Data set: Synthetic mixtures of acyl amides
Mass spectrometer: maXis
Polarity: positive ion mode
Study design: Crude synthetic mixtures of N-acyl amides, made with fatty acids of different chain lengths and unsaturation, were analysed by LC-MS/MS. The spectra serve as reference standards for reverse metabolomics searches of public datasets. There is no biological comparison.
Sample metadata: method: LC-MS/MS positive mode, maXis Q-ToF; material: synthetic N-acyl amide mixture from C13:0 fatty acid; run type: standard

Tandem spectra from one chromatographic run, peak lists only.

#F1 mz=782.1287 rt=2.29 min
143.0728 = 4
144.0807 = 100
145.0848 = 13
161.1089 = 16
162.1133 = 6
622.0285 = 15
623.0196 = 3

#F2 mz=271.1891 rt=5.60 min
88.0772 = 4
95.0605 = 5
102.0961 = 7
106.0881 = 8
107.0839 = 5
119.0860 = 4
123.0821 = 5
230.2504 = 5
256.2664 = 14
271.1893 = 100

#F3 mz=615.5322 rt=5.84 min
95.0605 = 10
112.0884 = 12
137.0942 = 5
305.1748 = 4
307.1626 = 4
308.2713 = 100
309.2725 = 23
311.1510 = 6
330.2449 = 9
331.2553 = 7

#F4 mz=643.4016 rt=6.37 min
95.0866 = 2
126.0228 = 100
127.0255 = 3
128.0187 = 4
197.1914 = 14
322.2055 = 29
323.2097 = 5

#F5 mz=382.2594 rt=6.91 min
123.0460 = 11
139.0390 = 12
140.0443 = 9
140.0673 = 7
150.0548 = 10
151.0391 = 38
168.0670 = 100
169.0493 = 69
170.0533 = 10
186.0760 = 25

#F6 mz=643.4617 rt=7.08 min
123.0430 = 4
300.2538 = 6
322.2374 = 8
341.1605 = 10
342.1634 = 5
343.1717 = 4
344.2179 = 100
345.1632 = 4
345.2231 = 19
538.4094 = 6

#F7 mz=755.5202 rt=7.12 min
136.0762 = 36
137.0799 = 3
165.0552 = 22
182.0820 = 100
183.0854 = 9
332.2604 = 4
378.2641 = 22
379.2679 = 6

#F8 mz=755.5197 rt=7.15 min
136.0752 = 44
155.0692 = 7
165.0544 = 24
167.0338 = 15
182.0809 = 100
183.0833 = 11
184.0597 = 8
209.0763 = 7
351.1722 = 7
378.2602 = 22

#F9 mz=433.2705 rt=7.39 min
94.0659 = 13
120.0447 = 22
136.0762 = 52
146.0604 = 100
150.0571 = 19
174.0557 = 97
192.0659 = 54
202.0513 = 28
214.2175 = 31
220.0610 = 17

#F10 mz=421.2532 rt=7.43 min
95.0849 = 3
149.0060 = 17
166.0333 = 9
180.0506 = 2
208.0437 = 100
209.0464 = 11
210.0390 = 7
225.0707 = 28
226.0710 = 5
293.1369 = 2

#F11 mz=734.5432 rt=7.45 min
150.0546 = 10
244.1145 = 6
289.1294 = 7
312.2550 = 8
485.3105 = 19
486.3152 = 8
503.3240 = 14
538.3615 = 12
716.5311 = 11
734.5437 = 100

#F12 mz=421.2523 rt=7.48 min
95.0863 = 2
149.0062 = 9
166.0318 = 6
180.0488 = 5
208.0435 = 100
209.0471 = 13
210.0412 = 4
225.0702 = 62
226.0742 = 8
227.0671 = 3

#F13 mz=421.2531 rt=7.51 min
109.1025 = 2
149.0068 = 9
162.0399 = 3
166.0316 = 10
180.0498 = 5
208.0436 = 100
209.0448 = 9
210.0412 = 4
225.0704 = 55
226.0751 = 10

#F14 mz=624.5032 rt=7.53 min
116.0712 = 77
117.0748 = 5
266.2489 = 5
312.2545 = 100
313.2579 = 20
314.2600 = 2
622.0291 = 11

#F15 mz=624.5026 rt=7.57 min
116.0711 = 50
117.0748 = 4
266.2503 = 3
312.2543 = 59
313.2590 = 13
475.9911 = 2
477.9901 = 3
540.0079 = 13
558.0145 = 4
622.0286 = 100

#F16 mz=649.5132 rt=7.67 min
121.0666 = 39
123.0443 = 6
138.0916 = 40
139.0955 = 8
251.1253 = 6
253.1466 = 7
334.2736 = 100
335.2764 = 14
336.2571 = 24
445.2471 = 7

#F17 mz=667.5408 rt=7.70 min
121.0654 = 39
122.0689 = 4
138.0919 = 37
139.0951 = 4
334.2753 = 100
335.2783 = 23
336.2810 = 3

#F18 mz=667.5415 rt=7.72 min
121.0652 = 46
122.0691 = 4
138.0920 = 45
139.0951 = 5
334.2750 = 100
335.2788 = 22
336.2802 = 4

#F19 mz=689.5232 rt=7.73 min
123.0406 = 7
133.0852 = 6
137.0564 = 4
181.0886 = 4
233.1140 = 4
353.1664 = 8
356.2570 = 100
357.2630 = 20
358.2671 = 4
686.5191 = 4

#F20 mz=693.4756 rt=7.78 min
123.0464 = 5
221.1173 = 6
255.1256 = 4
323.1487 = 4
333.1984 = 4
693.4724 = 100

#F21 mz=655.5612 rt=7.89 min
86.0974 = 28
123.0418 = 4
132.1025 = 100
133.1059 = 8
197.1897 = 4
295.1145 = 9
295.1531 = 4
297.1314 = 5
328.2852 = 23
329.1552 = 5

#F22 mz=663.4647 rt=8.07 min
123.0404 = 2
223.0970 = 2
391.1723 = 1
663.4653 = 100

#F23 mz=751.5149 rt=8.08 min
121.0675 = 3
124.0855 = 3
139.0715 = 3
221.1158 = 3
367.1813 = 3
751.5161 = 100

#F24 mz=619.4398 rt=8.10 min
331.9544 = 1
393.9714 = 2
413.9705 = 1
415.9769 = 1
455.9858 = 1
475.9937 = 2
477.9909 = 3
540.0075 = 10
558.0212 = 3
619.4400 = 100

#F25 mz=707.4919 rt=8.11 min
123.0419 = 3
221.1156 = 1
296.1293 = 1
369.1848 = 1
407.2053 = 1
707.4907 = 100

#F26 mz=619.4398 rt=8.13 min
351.9605 = 1
393.9790 = 1
413.9751 = 1
455.9897 = 1
475.9934 = 3
477.9908 = 4
540.0066 = 9
541.0087 = 1
558.0140 = 3
619.4397 = 100

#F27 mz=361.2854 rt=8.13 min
118.0654 = 8
120.0781 = 8
146.0600 = 100
147.0630 = 6
214.2199 = 12
288.2462 = 5
305.2062 = 5

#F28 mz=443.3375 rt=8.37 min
123.0799 = 5
137.0561 = 4
295.1526 = 3
443.3347 = 100

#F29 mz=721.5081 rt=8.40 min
123.0426 = 4
197.0733 = 2
211.0988 = 2
719.3411 = 2
721.5071 = 100

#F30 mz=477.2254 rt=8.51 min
89.0624 = 3
111.1159 = 6
171.0042 = 4
279.0647 = 61
280.0684 = 15
389.1739 = 14
390.1750 = 6
474.3495 = 4
475.3362 = 5
477.2248 = 100

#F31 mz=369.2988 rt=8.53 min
144.0812 = 12
179.0670 = 3
209.0771 = 5
237.1100 = 7
311.1436 = 4
367.1824 = 4
369.2974 = 100

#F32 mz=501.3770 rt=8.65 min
97.0655 = 2
195.1006 = 5
223.0920 = 3
237.1082 = 2
251.1583 = 2
284.2925 = 3
501.3770 = 100

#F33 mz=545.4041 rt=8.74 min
123.0416 = 8
179.0685 = 4
487.2698 = 4
545.4030 = 100

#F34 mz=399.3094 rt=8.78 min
123.0414 = 5
137.0606 = 6
144.0814 = 6
159.0938 = 7
209.0833 = 7
399.3095 = 100

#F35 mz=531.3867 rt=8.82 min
125.0954 = 3
149.1336 = 3
193.0858 = 4
223.1005 = 3
253.1119 = 5
529.3619 = 6
531.3854 = 100

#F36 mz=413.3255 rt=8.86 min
97.0650 = 11
151.1499 = 5
163.0689 = 5
183.0631 = 5
207.0948 = 6
209.0798 = 11
223.0938 = 7
411.1753 = 5
413.3264 = 100

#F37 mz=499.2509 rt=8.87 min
123.0418 = 100
137.0575 = 39
139.0749 = 34
165.0903 = 58
181.0873 = 46
219.1005 = 41
223.0946 = 35
237.1107 = 47
311.1477 = 35
497.2701 = 47

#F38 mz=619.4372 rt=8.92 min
97.0645 = 7
353.9618 = 7
393.9707 = 9
455.9852 = 16
475.9934 = 13
477.9870 = 16
540.0042 = 65
558.0225 = 30
617.4207 = 9
619.4406 = 100

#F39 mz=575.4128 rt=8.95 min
123.0411 = 10
137.0581 = 4
181.0865 = 5
195.1014 = 5
197.0776 = 4
269.1342 = 3
303.2326 = 4
311.1502 = 4
573.3963 = 9
575.4131 = 100

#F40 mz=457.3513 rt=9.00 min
123.0421 = 8
137.0542 = 6
164.0841 = 4
179.0698 = 4
197.0802 = 6
237.1061 = 6
267.1235 = 3
269.1393 = 3
457.3493 = 100

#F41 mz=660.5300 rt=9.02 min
139.0724 = 2
151.0737 = 2
197.0796 = 3
230.0499 = 3
341.1530 = 3
418.3415 = 16
419.3299 = 6
420.3327 = 3
464.3475 = 3
660.5291 = 100

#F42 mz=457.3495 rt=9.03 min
107.0862 = 3
137.0574 = 3
193.0827 = 3
209.0805 = 4
237.1112 = 3
239.0950 = 4
295.1548 = 5
329.1582 = 5
457.3508 = 100

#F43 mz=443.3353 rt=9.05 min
97.0662 = 6
123.0390 = 4
179.0723 = 4
181.0840 = 6
237.1120 = 3
255.1259 = 4
395.3176 = 3
441.3174 = 7
443.3366 = 100

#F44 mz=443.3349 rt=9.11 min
123.0412 = 2
139.0755 = 2
181.0863 = 3
184.0966 = 2
193.0853 = 2
195.1047 = 3
261.1369 = 3
307.1515 = 3
441.3141 = 10
443.3353 = 100

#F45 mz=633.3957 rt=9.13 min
122.0272 = 20
151.9829 = 13
154.0002 = 10
177.9998 = 9
241.0322 = 31
266.2130 = 16
316.1957 = 100
317.1994 = 16
318.2103 = 30
437.2138 = 26

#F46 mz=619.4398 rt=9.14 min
331.9506 = 15
393.9687 = 14
413.9706 = 11
415.9699 = 7
455.9875 = 9
475.9917 = 9
477.9916 = 23
540.0065 = 57
558.0161 = 19
619.4411 = 100

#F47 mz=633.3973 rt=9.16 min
122.0278 = 29
151.9835 = 10
153.9999 = 8
178.0001 = 14
241.0325 = 39
266.2126 = 15
316.1954 = 100
317.1989 = 19
318.2092 = 31
437.2148 = 31

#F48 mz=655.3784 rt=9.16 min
263.0142 = 3
306.2059 = 15
338.1760 = 7
340.1917 = 5
372.1640 = 22
373.1657 = 4
414.1714 = 4
459.1977 = 28
460.1986 = 7
655.3784 = 100

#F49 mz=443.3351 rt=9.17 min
95.0880 = 4
123.0425 = 7
161.1360 = 4
181.0812 = 3
195.1011 = 5
235.1331 = 3
255.1242 = 3
353.1678 = 4
441.3203 = 3
443.3353 = 100

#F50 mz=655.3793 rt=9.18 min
123.0436 = 6
263.0124 = 6
306.2053 = 21
338.1764 = 11
372.1639 = 16
413.1960 = 5
459.1970 = 35
460.1974 = 9
461.1962 = 5
655.3787 = 100

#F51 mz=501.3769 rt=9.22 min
123.0432 = 8
137.0587 = 5
181.0805 = 4
197.0792 = 5
209.0813 = 4
223.0995 = 5
295.1554 = 6
443.3547 = 4
499.3654 = 18
501.3767 = 100

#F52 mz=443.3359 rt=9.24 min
97.0673 = 2
123.0419 = 7
139.0755 = 3
163.0751 = 3
197.0775 = 3
223.0920 = 3
237.1511 = 3
239.1235 = 2
441.3438 = 4
443.3358 = 100

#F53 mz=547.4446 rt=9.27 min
305.2565 = 12
306.2437 = 7
307.2492 = 1
333.2500 = 1
334.2358 = 1
351.2627 = 17
352.2661 = 4
545.4059 = 5
547.4446 = 100

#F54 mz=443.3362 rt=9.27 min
121.0581 = 3
123.0410 = 6
177.0889 = 2
181.0829 = 4
197.0793 = 5
237.1092 = 3
441.2072 = 3
441.3339 = 4
443.3342 = 100

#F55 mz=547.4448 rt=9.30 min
305.2577 = 14
306.2430 = 10
307.2446 = 2
333.2523 = 1
334.2389 = 1
351.2627 = 17
352.2655 = 3
529.4315 = 1
545.4019 = 2
547.4449 = 100

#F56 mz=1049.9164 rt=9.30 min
115.0867 = 6
266.2486 = 13
311.2708 = 22
312.2696 = 5
329.2808 = 78
330.2848 = 14
507.4536 = 10
525.4628 = 100
526.4658 = 32
527.4691 = 5

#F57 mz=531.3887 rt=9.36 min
109.1038 = 2
123.0435 = 6
193.0843 = 2
209.0781 = 2
237.1126 = 3
255.1136 = 2
309.1337 = 2
529.2638 = 2
529.4164 = 10
531.3899 = 100

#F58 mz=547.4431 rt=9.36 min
109.1023 = 6
123.0432 = 4
137.0574 = 4
181.0833 = 6
195.0997 = 5
209.0795 = 6
305.2605 = 4
351.2584 = 4
545.4025 = 100
547.4411 = 37

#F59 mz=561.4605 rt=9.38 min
304.2628 = 1
319.2730 = 15
320.2591 = 11
321.2604 = 2
365.2781 = 11
366.2821 = 2
543.4511 = 1
559.4364 = 1
561.4601 = 100

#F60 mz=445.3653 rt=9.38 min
123.0398 = 7
137.0558 = 4
181.0860 = 4
235.1305 = 3
295.1562 = 3
389.3135 = 3
443.2658 = 3
443.3353 = 100
445.3644 = 47
